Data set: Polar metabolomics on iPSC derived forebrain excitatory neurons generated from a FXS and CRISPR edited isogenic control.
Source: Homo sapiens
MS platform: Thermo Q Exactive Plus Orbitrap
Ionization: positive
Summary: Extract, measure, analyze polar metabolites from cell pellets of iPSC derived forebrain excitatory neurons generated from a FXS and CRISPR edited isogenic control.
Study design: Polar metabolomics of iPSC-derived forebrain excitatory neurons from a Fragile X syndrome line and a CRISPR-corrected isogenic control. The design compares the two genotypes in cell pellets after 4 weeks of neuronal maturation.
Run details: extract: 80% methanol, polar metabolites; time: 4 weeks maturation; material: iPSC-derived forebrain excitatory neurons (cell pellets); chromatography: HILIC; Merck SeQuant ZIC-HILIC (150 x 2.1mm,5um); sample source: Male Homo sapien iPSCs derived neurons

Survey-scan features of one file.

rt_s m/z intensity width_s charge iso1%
122 195.138 2.8e5 23 - -
122 748.582 2.7e5 23 1 48
122 392.228 2.6e5 14 - -
122 413.176 2.5e5 9 - -
122 358.222 2.5e5 10 - -
122 132.081 2.5e5 14 - -
122 460.269 2.5e5 16 1 35
122 729.590 2.3e5 20 - -
122 101.060 2.3e5 24 - -
122 283.190 2.2e5 7 - -
122 352.306 2.2e5 7 - -
122 360.238 2.1e5 11 - -
122 720.588 2.0e5 20 - -
122 396.331 2.0e5 10 - -
122 408.223 2.0e5 9 - -
122 530.288 2.0e5 7 - -
122 421.317 2.0e5 11 - -
122 269.175 1.9e5 13 - -
122 335.279 1.9e5 11 - -
122 302.196 1.9e5 16 - -
122 346.222 1.8e5 9 - -
122 133.101 1.8e5 24 - -
122 416.228 1.8e5 9 - -
122 474.249 1.7e5 7 - -
122 283.154 1.6e5 16 - -
122 383.331 1.5e5 14 - -
122 209.153 1.4e5 23 - -
122 311.222 1.1e5 9 - -
122 410.238 1.0e5 6 - -
124 402.248 4.8e5 11 - -
124 265.107 4.3e5 14 - -
124 701.558 3.8e5 13 - -
124 147.065 3.8e5 13 - -
124 336.201 3.6e5 21 - -
124 209.060 3.2e5 14 - -
124 385.164 3.2e5 16 - -
124 125.096 2.7e5 18 - -
124 177.091 2.5e5 16 - -
124 364.233 2.4e5 10 - -
124 93.070 2.3e5 14 - -
124 139.112 2.1e5 26 - -
124 485.358 2.0e5 9 - -
124 147.080 2.0e5 11 - -
124 141.091 1.9e5 7 - -
124 167.107 1.9e5 21 - -
124 107.086 1.8e5 23 - -
124 181.122 1.8e5 23 - -
124 332.206 1.7e5 18 - -
124 311.185 1.7e5 9 - -
124 83.050 1.6e5 21 - -
124 518.493 1.5e5 21 - -
124 251.164 1.4e5 17 - -
124 207.138 1.2e5 27 - -
124 450.270 1.2e5 7 - -
124 355.154 1.1e5 7 - -
124 159.081 1.1e5 14 - -
124 151.148 1.1e5 9 - -
125 228.196 4.6e5 30 - -
125 856.317 2.9e5 10 - -
125 361.273 2.6e5 10 - -
125 211.133 2.6e5 20 - -
125 717.590 2.4e5 18 - -
125 129.055 2.2e5 14 - -
125 78.174 2.1e5 8 - -
125 344.185 1.8e5 14 - -
125 239.128 1.7e5 11 - -
125 344.243 1.5e5 10 - -
125 149.096 1.4e5 9 - -
125 241.143 1.4e5 6 - -
125 676.547 1.2e5 7 - -
127 119.035 3.0e5 14 - -
127 504.308 2.6e5 11 - -
127 137.059 2.4e5 18 - -
127 111.044 2.0e5 20 - -
127 131.070 2.0e5 20 - -
127 221.154 1.5e5 23 - -
127 288.180 1.5e5 14 - -
128 165.091 4.7e5 21 - -
128 327.159 4.2e5 14 - -
128 420.201 3.6e5 16 - -
128 419.169 3.1e5 13 - -
128 689.559 2.9e5 17 1 62
128 71.048 2.7e5 10 - -
128 153.091 2.6e5 21 - -
128 244.154 1.9e5 7 - -
128 258.170 1.8e5 16 - -
128 548.334 1.8e5 11 - -
128 239.164 1.8e5 17 - -
128 253.143 1.7e5 23 - -
128 811.665 1.7e5 14 - -
128 385.347 1.6e5 13 - -
128 702.565 1.5e5 8 - -
128 257.138 1.4e5 11 - -
128 147.117 1.3e5 14 - -
128 117.055 1.2e5 10 - -
129 254.196 4.7e5 8 - -
129 274.165 4.4e5 10 - -
129 272.185 4.4e5 11 - -
129 813.683 4.1e5 23 1 73
129 71.051 3.6e5 7 - -
